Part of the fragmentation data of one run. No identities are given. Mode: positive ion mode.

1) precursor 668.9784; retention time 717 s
strong (>30%): 665.959 666.210 666.460 666.952 667.202 667.449
medium (5-30%): 117.096 158.973 175.137 226.958 409.273 438.292 438.793 447.296 467.315 525.356 554.375 583.402 583.893 655.944 656.190 666.665 666.713 667.128 667.372
weak (<5%): 556.358 562.373

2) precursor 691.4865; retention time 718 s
strong (>30%): 87.051 117.095 175.137 216.926 226.954 439.294 453.290 461.295 467.314 467.824 468.305 482.323 489.323 490.311 496.334 505.331 519.329 525.351 525.860 541.349 548.358 555.373 569.382 570.378 583.399 591.397 598.406 621.423 656.195 670.954 679.461 688.963 689.453

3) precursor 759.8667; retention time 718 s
strong (>30%): 759.859
medium (5-30%): 117.097 389.255 409.271 438.289 447.297 489.326
weak (<5%): 99.086 157.128 175.138 226.959 375.242 380.251 402.263 402.765 409.776 431.287 433.281 460.307 460.807 467.314 489.826 496.334 496.839 505.336 518.350 518.852 547.369 547.873 549.361 576.392 621.426 665.447 679.462 723.487 740.515

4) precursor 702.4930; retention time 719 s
strong (>30%): 99.084 133.091 175.142 226.956 313.200 388.246 395.252 409.275 424.276 431.281 438.796 447.288 467.313 504.328 554.370 570.380 576.391 583.385 681.966 682.209 682.458 693.479 698.952 699.468 702.485
medium (5-30%): 151.093 482.823 496.334 542.344 563.369 569.375 578.372 598.406 679.467

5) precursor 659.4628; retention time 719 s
strong (>30%): 655.943 656.193 656.445 656.695 659.454
medium (5-30%): 409.270 496.338 496.835 525.353 554.378 612.415 644.946 645.186 645.440 645.690 656.358 656.948 657.192 657.450
weak (<5%): 175.140 438.292 505.336 583.395 656.303

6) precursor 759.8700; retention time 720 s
strong (>30%): 99.088 117.098 157.128 175.137 179.122 186.132 380.249 389.251 402.265 409.272 431.285 431.786 433.282 438.291 447.293 460.306 460.805 467.313 467.818 489.327 496.331 505.337 518.346 525.352 547.367 547.873 549.366 554.379 563.379 576.389 605.406 607.410 621.413 679.461 723.491 737.505

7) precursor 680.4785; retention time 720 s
strong (>30%): 117.097 175.138 447.292 490.312 526.348 591.392 667.431 677.412 677.960 678.207 678.410
medium (5-30%): 108.092 115.081 177.118 352.228 366.240 374.236 388.255 410.263 435.260 439.277 446.292 454.291 467.301 504.327 507.318 519.349 533.351 548.849 555.873 584.379 621.410 642.933 649.431 677.701 678.710

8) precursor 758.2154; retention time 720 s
strong (>30%): 87.050 115.081 117.097 157.128 175.138 186.129 226.958 233.179 344.219 373.240 375.240 380.251 389.252 402.265 409.272 431.285 433.282 438.293 438.794 447.297 460.303 467.312 467.812 489.330 489.825 491.322 496.329 505.334 518.352 525.356 547.372 563.378 679.463 723.488 737.507 754.510

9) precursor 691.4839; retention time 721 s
strong (>30%): 87.050 117.097 133.091 175.137 388.249 409.270 424.277 438.294 439.279 447.288 453.298 467.818 475.308 496.324 497.324 505.334 525.362 526.348 569.380 591.895 651.432 671.455 679.452 689.449 691.476
medium (5-30%): 233.180 396.252 429.288 483.298 518.354 554.871 639.399

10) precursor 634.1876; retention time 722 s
strong (>30%): 634.179
weak (<5%): 117.097 133.091 226.957 319.177 374.233 380.254 389.253 409.269 432.272 438.291 439.286 447.293 461.300 467.313 468.308 496.337 519.337 525.356 525.859 547.367 548.357 551.341 554.370 554.881 576.392 577.383 583.396 583.900 621.425 631.405

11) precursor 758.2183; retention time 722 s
strong (>30%): 87.051 117.098 157.128 175.139 186.130 373.236 375.241 380.250 402.260 409.271 431.287 433.278 438.289 438.791 447.296 460.304 467.310 467.811 489.327 489.824 491.325 496.333 496.839 505.334 518.342 518.850 525.357 547.365 549.363 563.377 605.410 607.403 665.444 679.459 723.488 737.502

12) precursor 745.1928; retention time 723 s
strong (>30%): 745.184
medium (5-30%): 117.096 380.252 389.254 409.272 438.291 447.295 467.314 496.333 505.337 525.355 525.859 554.377 621.418 679.466 725.499 725.837 737.502
weak (<5%): 175.137 186.127 233.179 313.200 351.228 371.243 380.749 409.771 438.792 467.813 496.833 497.337 554.875 563.380 583.393 622.425 726.172 738.510

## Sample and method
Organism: Mus musculus
Acquired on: impact
Sample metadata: material: feces; treatment: uninfected control; health: healthy; method: LC-MS C18 positive ESI, maXis Impact; extract: 50% methanol; time: day 24 post-infection; latitude and longitude as deposited: 32.84 N, 117.26 W; infection phase: post
MassIVE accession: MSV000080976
